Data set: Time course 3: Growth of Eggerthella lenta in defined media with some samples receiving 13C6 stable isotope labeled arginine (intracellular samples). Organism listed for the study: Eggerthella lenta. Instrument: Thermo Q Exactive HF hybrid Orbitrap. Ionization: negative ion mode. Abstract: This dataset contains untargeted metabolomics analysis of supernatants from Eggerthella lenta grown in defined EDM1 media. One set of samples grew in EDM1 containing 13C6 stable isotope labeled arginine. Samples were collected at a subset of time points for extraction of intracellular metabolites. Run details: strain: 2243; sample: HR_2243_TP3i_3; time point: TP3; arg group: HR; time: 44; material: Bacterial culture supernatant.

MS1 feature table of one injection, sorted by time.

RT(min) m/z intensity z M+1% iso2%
9.53 229.9373 7.8e4 - - -
9.53 252.0393 6.9e4 - - -
9.53 653.1885 5.9e4 - - -
9.53 217.0580 5.3e4 - - -
9.53 332.0321 5.0e4 - - -
9.53 362.8757 4.1e4 - - -
9.53 96.9732 3.9e4 - - -
9.53 133.0143 3.5e4 - - -
9.53 340.0972 2.3e4 - - -
9.53 479.2156 2.3e4 - - -
9.53 147.0299 2.1e4 - - -
9.53 390.8708 1.9e4 - - -
9.53 185.9476 1.9e4 - - -
9.53 212.1336 1.5e4 - - -
9.53 68.0142 1.5e4 - - -
9.54 135.0299 2.3e5 - - -
9.54 473.0558 1.7e5 - - -
9.54 495.0381 5.1e4 - - -
9.54 327.0331 4.7e4 - - -
9.54 571.0329 4.4e4 - - -
9.54 129.0194 3.3e4 - - -
9.54 243.0753 2.7e4 - - -
9.54 751.1650 2.5e4 - - -
9.54 160.9357 2.4e4 - - -
9.54 675.1706 2.4e4 - - -
9.54 116.9305 1.7e4 - - -
9.55 96.9524 9.9e4 - - -
9.55 299.0836 9.7e4 - - -
9.55 397.0605 8.2e4 - - -
9.55 132.0302 4.5e4 - - -
9.55 105.0194 2.8e4 - - -
9.55 154.0653 2.4e4 - - -
9.55 116.9967 1.9e4 - - -
9.57 277.0274 2.4e4 - - -
9.57 174.0885 1.5e4 - - -
9.58 273.2062 1.4e5 - - -
9.58 234.0764 1.1e5 - - -
9.58 236.0247 6.5e4 - - -
9.58 137.0964 5.9e4 - - -
9.58 232.0874 3.9e4 - - -
9.58 138.1036 3.7e4 - - -
9.58 593.0149 3.6e4 - - -
9.58 191.0314 2.7e4 - - -
9.58 195.1194 2.2e4 - - -
9.58 293.1762 2.0e4 - - -
9.58 221.0771 1.8e4 - - -
9.58 373.1312 1.8e4 - - -
9.58 690.9926 1.7e4 - - -
9.58 254.9135 1.6e4 - - -
9.58 322.0300 1.5e4 - - -
9.59 180.1086 1.1e5 - - -
9.59 282.0298 5.6e4 - - -
9.59 334.0013 4.0e4 - - -
9.59 375.1314 3.9e4 - - -
9.59 414.1346 3.1e4 - - -
9.59 419.0430 1.5e4 - - -
9.60 164.9571 1.9e5 - - -
9.60 219.0220 3.6e4 - - -
9.60 318.0163 2.7e4 - - -
9.60 179.0562 2.7e4 - - -
9.60 174.9470 2.4e4 - - -
9.60 258.1217 2.3e4 - - -
9.60 321.0385 2.1e4 - - -
9.62 292.9237 1.8e5 - - -
9.62 132.9463 4.6e4 - - -
9.62 427.1029 3.0e4 - - -
9.62 385.9728 2.2e4 - - -
9.62 196.9509 1.9e4 - - -
9.62 309.9848 1.9e4 - - -
9.62 134.9434 1.6e4 - - -
9.62 163.0249 1.6e4 - - -
9.62 517.0198 1.6e4 - - -
9.63 314.9057 1.6e5 - - -
9.63 96.9730 3.8e4 - - -
9.63 198.9179 3.4e4 - - -
9.63 115.8978 2.0e4 - - -
9.63 231.8678 1.7e4 - - -
9.63 115.9448 1.6e4 - - -
9.64 130.0510 1.5e5 - - -
9.64 118.9269 4.6e4 - - -
9.64 133.0143 3.0e4 - - -
9.64 278.0857 1.6e4 - - -
9.65 117.9287 1.8e5 - - -
9.65 387.9733 5.0e4 - - -
9.65 280.0431 3.8e4 - - -
9.65 284.0302 3.7e4 - - -
9.65 148.9390 1.7e4 - - -
9.65 289.9962 1.5e4 - - -
9.65 429.0984 1.5e4 - - -
9.66 90.9336 6.5e4 - - -
9.66 336.0017 1.9e4 - - -
9.66 507.9321 1.5e4 - - -
9.68 148.9188 4.0e4 - - -
9.68 485.9502 2.8e4 - - -
9.68 389.9687 1.9e4 - - -
9.69 192.9289 1.3e5 1 4 38
9.69 146.9236 8.9e4 - - -
9.69 92.9290 2.6e4 - - -
9.70 96.9609 8.8e4 - - -
9.73 357.0436 7.4e4 - - -
9.74 117.0424 1.8e4 - - -
9.75 159.9653 2.1e5 - - -
9.75 194.9060 1.3e5 - - -
9.75 248.9220 9.7e4 1 12 -
9.75 197.8951 8.5e4 - - -
9.75 237.8977 3.8e4 - - -
9.75 115.9433 2.6e4 - - -
9.75 296.8718 2.4e4 - - -
9.75 444.8203 2.2e4 - - -
9.75 154.9050 2.0e4 - - -
9.75 446.8208 1.9e4 - - -
9.75 414.8310 1.7e4 - - -
9.75 212.1317 1.6e4 - - -
9.76 194.9005 4.2e4 - - -
9.76 680.1034 1.7e4 - - -
9.78 130.0510 1.6e5 - - -
9.78 116.9210 1.6e5 - - -
9.78 257.0459 1.1e5 - - -
9.78 178.8844 6.3e4 - - -
9.78 355.0229 5.9e4 - - -
9.78 198.8945 4.1e4 - - -
9.78 532.8421 2.5e4 - - -
9.78 253.0325 2.1e4 - - -
9.79 96.9602 1.6e5 - - -
9.79 181.9473 4.7e4 - - -
9.79 213.8800 3.9e4 - - -
9.79 210.9626 3.3e4 - - -
9.79 215.8689 2.1e4 - - -
9.79 510.8596 1.9e4 - - -
9.80 412.8828 8.8e4 - - -
9.80 336.8877 5.3e4 - - -
9.80 434.8648 3.8e4 - - -
9.80 316.8537 3.8e4 - - -
9.80 346.8431 2.5e4 - - -
9.82 112.9373 1.4e5 - - -
9.82 284.9161 4.0e4 - - -
9.82 179.8922 3.6e4 - - -
9.82 294.8716 3.5e4 - - -
9.82 466.8022 1.7e4 - - -
9.82 348.8436 1.6e4 - - -
9.83 232.9443 2.7e4 - - -
9.84 146.9660 1.5e5 - - -
9.84 134.8947 1.0e5 - - -
9.84 136.8917 3.2e4 - - -
9.84 153.8686 2.4e4 - - -
9.84 270.9890 2.3e4 - - -
9.86 161.9137 9.2e4 - - -
9.86 132.8679 3.2e4 - - -
9.86 264.8822 2.2e4 - - -
9.86 215.8769 1.8e4 - - -
9.86 134.8652 1.8e4 - - -
9.88 130.0510 1.8e5 - - -
9.88 120.0122 9.8e4 - - -
9.88 608.0821 5.7e4 - - -
9.88 609.0855 4.3e4 1 21 -
9.88 96.9730 3.2e4 - - -
9.88 387.0542 2.4e4 - - -
9.88 231.9455 1.6e4 - - -
9.89 607.0787 6.9e4 - - -
9.89 456.9536 6.4e4 - - -
9.89 606.0753 3.4e4 - - -
9.89 380.9582 2.1e4 - - -
9.89 74.0068 1.8e4 - - -
9.89 340.0037 1.7e4 - - -
9.90 338.9420 2.0e5 - - -
9.90 191.0199 1.4e5 1 7 -
9.90 242.0268 1.4e5 - - -
9.90 260.9987 1.3e5 - - -
9.90 358.9760 1.3e5 - - -
9.90 203.9428 9.0e4 - - -
9.90 501.0231 7.2e4 - - -
9.90 151.9845 6.1e4 - - -
9.90 251.9099 5.5e4 - - -
9.90 434.9710 4.2e4 - - -
9.90 141.9602 2.8e4 - - -
9.90 340.9402 2.4e4 - - -
9.90 149.0091 1.9e4 - - -
9.90 429.0283 1.8e4 - - -
9.90 86.0249 1.6e4 - - -
9.90 262.9948 1.6e4 - - -
9.93 338.9797 5.3e4 - - -
9.93 358.9658 5.1e4 - - -
9.93 595.0365 4.0e4 - - -
9.94 111.0200 1.8e5 - - -
9.94 97.9595 1.8e5 - - -
9.94 237.8883 1.8e5 - - -
9.94 229.9374 1.8e5 1 7 -
9.94 233.9301 8.7e4 - - -
9.94 188.9417 7.4e4 - - -
9.94 251.8676 6.2e4 - - -
9.94 79.9573 5.8e4 - - -
9.94 346.8140 4.6e4 - - -
9.94 186.9341 4.6e4 - - -
9.94 218.9052 4.5e4 - - -
9.94 185.9475 3.3e4 - - -
9.94 102.9320 2.8e4 - - -
9.94 142.9442 2.6e4 - - -
9.94 96.6918 2.4e4 - - -
9.94 189.9404 2.4e4 - - -
9.94 193.8983 2.3e4 - - -
